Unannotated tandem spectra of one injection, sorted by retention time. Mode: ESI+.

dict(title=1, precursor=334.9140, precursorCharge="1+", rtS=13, mz_array=[90.9766, 122.9245, 166.9626, 199.9911, 200.0408, 219.9863, 220.9344, 229.0044, 230.0059, 241.0044, 242.0054, 258.9787, 266.9273, 289.0224], intensity_array=[100, 4, 8, 5, 18, 5, 14, 12, 4, 10, 5, 4, 4, 5])

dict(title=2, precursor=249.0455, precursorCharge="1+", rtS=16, mz_array=[129.0034, 130.0039, 131.0191, 143.0191, 147.0140, 148.0145, 155.0190, 159.0138, 161.0293, 171.0138, 173.0296, 177.0245, 189.0246, 249.0454], intensity_array=[100, 12, 10, 66, 88, 13, 51, 37, 23, 14, 33, 14, 75, 61])

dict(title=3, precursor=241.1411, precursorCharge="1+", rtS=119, mz_array=[70.9116, 85.0284, 85.0648, 95.0492, 97.0650, 99.0441, 107.0855, 109.0649, 123.0806, 149.0961, 163.1116, 241.1409], intensity_array=[3, 4, 5, 4, 4, 8, 4, 8, 4, 5, 4, 100])

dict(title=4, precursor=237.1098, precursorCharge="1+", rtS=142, mz_array=[59.0496, 86.0964, 89.0597, 90.9767, 91.8887, 99.0441, 109.0649, 125.0968, 161.0959, 163.0753, 169.9319, 191.1066, 213.9232, 237.1098], intensity_array=[11, 7, 8, 22, 7, 9, 12, 7, 10, 18, 8, 7, 16, 100])

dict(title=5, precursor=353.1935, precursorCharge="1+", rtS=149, mz_array=[71.1028, 80.9097, 89.0147, 90.9766, 91.8893, 130.1070, 135.0461, 183.2184, 201.0174, 269.9169, 353.1931], intensity_array=[3, 3, 3, 8, 7, 3, 3, 4, 3, 4, 100])

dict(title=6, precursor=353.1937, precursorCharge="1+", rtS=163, mz_array=[57.9443, 90.9767, 91.8895, 122.9879, 158.1620, 233.9806, 284.3449, 303.9527, 319.3892, 335.1821, 353.1935], intensity_array=[2, 3, 3, 2, 2, 2, 2, 2, 2, 3, 100])

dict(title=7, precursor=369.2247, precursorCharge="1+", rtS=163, mz_array=[63.9850, 74.0967, 78.8829, 94.8838, 117.1085, 118.8612, 149.0963, 164.9211, 216.0682, 351.2137, 369.2248], intensity_array=[3, 5, 3, 3, 4, 3, 4, 4, 4, 8, 100])

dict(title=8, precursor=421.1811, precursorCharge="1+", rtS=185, mz_array=[89.0597, 137.0599, 153.0546, 165.0548, 179.0702, 180.0783, 181.0496, 193.0497, 197.0447, 208.0732, 225.0756, 226.0836, 233.0759, 234.0793], intensity_array=[5, 4, 4, 7, 4, 4, 21, 4, 6, 20, 6, 11, 100, 10])

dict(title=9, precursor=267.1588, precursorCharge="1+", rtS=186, mz_array=[69.0338, 99.0441, 121.1013, 125.0598, 149.0959, 173.0963, 181.1225, 189.1274, 191.1071, 205.1226, 209.1174, 231.1381, 249.1484, 267.1571], intensity_array=[35, 91, 21, 30, 31, 22, 23, 25, 31, 21, 98, 32, 53, 100])

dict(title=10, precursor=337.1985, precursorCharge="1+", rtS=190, mz_array=[81.0699, 91.8892, 94.9061, 95.0490, 95.0853, 99.0440, 107.0854, 123.0416, 125.0963, 153.0911, 188.9875, 266.2417, 279.0696, 337.1983], intensity_array=[4, 6, 3, 5, 4, 5, 4, 7, 5, 4, 3, 3, 3, 100])

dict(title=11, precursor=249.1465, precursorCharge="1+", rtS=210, mz_array=[59.0496, 93.0699, 99.0438, 107.0854, 111.0804, 122.0031, 126.9222, 130.9868, 137.0603, 145.1013, 161.0935, 173.0957, 221.0179, 249.1460], intensity_array=[6, 6, 8, 7, 7, 5, 5, 6, 5, 10, 9, 7, 5, 100])

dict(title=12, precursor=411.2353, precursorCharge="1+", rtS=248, mz_array=[80.9480, 95.0854, 99.0441, 107.0855, 109.1012, 119.0855, 133.1019, 149.0961, 163.0757, 193.1228, 297.1308, 353.2303, 375.2104, 411.2352], intensity_array=[14, 7, 17, 11, 8, 8, 6, 7, 12, 10, 10, 9, 7, 100])

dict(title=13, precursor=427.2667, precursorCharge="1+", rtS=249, mz_array=[59.0496, 83.0492, 83.0856, 90.9767, 93.0699, 95.0855, 119.0857, 123.0805, 125.0963, 137.0963, 149.0597, 163.1118, 411.2369, 427.2662], intensity_array=[7, 8, 9, 8, 12, 11, 8, 10, 10, 7, 10, 7, 7, 100])

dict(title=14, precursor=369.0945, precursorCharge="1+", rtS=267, mz_array=[163.0754, 233.0783, 234.0817, 331.6592, 333.2057, 369.0940], intensity_array=[4, 100, 11, 2, 2, 12])

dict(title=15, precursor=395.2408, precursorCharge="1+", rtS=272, mz_array=[60.0448, 80.9480, 89.0597, 95.0852, 107.0857, 109.1013, 125.0963, 127.1118, 149.0960, 195.1229, 211.1698, 248.9299, 359.2185, 395.2400], intensity_array=[11, 11, 15, 8, 9, 9, 18, 7, 7, 10, 12, 7, 9, 100])

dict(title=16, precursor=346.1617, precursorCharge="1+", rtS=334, mz_array=[95.0491, 105.0336, 106.0369, 107.0376, 107.0402, 163.0753, 164.0788, 165.0811, 166.0828], intensity_array=[2, 100, 66, 9, 12, 85, 92, 53, 7])

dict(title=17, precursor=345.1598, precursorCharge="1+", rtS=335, mz_array=[95.0491, 105.0336, 106.0369, 107.0376, 107.0403, 163.0753, 164.0787, 165.0812], intensity_array=[2, 100, 56, 3, 3, 93, 92, 14])

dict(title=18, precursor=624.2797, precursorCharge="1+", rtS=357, mz_array=[105.0335, 106.0370, 149.0598, 150.0634, 163.0753, 164.0787, 193.0862, 221.1170, 562.6098], intensity_array=[34, 3, 95, 7, 100, 9, 24, 3, 2])

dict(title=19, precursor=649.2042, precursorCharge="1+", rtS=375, mz_array=[91.8899, 105.0336, 149.0599, 150.0633, 163.0749, 299.7278, 402.7756, 453.4049, 465.1526, 506.6011, 527.1693, 528.1728, 601.9997, 620.3668], intensity_array=[9, 58, 100, 9, 10, 6, 6, 6, 7, 7, 16, 7, 6, 8])

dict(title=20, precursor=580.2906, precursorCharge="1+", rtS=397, mz_array=[105.0335, 145.0651, 163.0752, 164.0787, 383.1843, 384.1887], intensity_array=[39, 4, 100, 11, 7, 3])

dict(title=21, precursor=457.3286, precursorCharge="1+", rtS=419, mz_array=[69.0703, 81.0702, 91.8885, 95.0855, 97.1014, 109.1014, 111.0444, 111.0807, 119.0858, 123.1172, 135.1172, 184.8893, 208.2467, 457.3288], intensity_array=[15, 13, 11, 14, 10, 14, 9, 7, 17, 7, 8, 14, 7, 100])

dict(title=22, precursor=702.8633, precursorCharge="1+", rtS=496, mz_array=[90.9766, 158.9641, 159.9457, 168.0898, 186.1456, 192.0113, 221.9753, 226.9516, 377.1295, 422.8054, 488.6727, 542.6428, 595.6741, 609.1656], intensity_array=[44, 51, 5, 6, 6, 6, 6, 100, 7, 7, 8, 6, 6, 6])

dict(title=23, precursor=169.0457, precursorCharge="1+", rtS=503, mz_array=[84.9597, 86.9557, 86.9640, 88.9526, 100.0243, 118.0350, 127.9678, 128.0194, 136.0458, 146.0300, 147.0253, 147.0310, 148.0276, 164.0402], intensity_array=[16, 8, 6, 17, 8, 41, 5, 28, 16, 100, 5, 11, 7, 12])

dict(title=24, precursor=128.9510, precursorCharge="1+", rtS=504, mz_array=[77.9989, 84.0445, 86.0065, 87.0041, 96.0093, 111.9684, 112.9669, 113.9638], intensity_array=[9, 4, 6, 100, 9, 5, 8, 72])

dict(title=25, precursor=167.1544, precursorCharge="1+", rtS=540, mz_array=[84.9598, 102.9703, 120.0808, 120.9810, 125.9865, 128.0194, 143.9971, 146.0297, 167.1543], intensity_array=[100, 17, 3, 7, 3, 4, 4, 4, 41])

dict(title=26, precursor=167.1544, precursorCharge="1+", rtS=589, mz_array=[84.9598, 102.9703, 120.0809, 120.9810, 125.9865, 128.0194, 143.9970, 146.0302, 167.1544], intensity_array=[100, 19, 3, 6, 3, 4, 5, 3, 21])

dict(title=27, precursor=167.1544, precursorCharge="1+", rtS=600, mz_array=[84.9598, 102.9703, 120.9811, 125.9865, 128.0195, 143.9971, 146.0301, 167.1544], intensity_array=[100, 18, 6, 4, 4, 4, 3, 21])

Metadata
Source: Homo sapiens
Mass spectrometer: Q Exactive
Preparation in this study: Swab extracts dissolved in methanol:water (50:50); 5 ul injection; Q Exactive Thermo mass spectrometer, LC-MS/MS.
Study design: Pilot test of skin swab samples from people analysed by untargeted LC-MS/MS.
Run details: material: skin swab; method: Q Exactive, LC-MS/MS; extract: methanol:water (50:50)
Title: CMI Loreal pilot swab samples test
MassIVE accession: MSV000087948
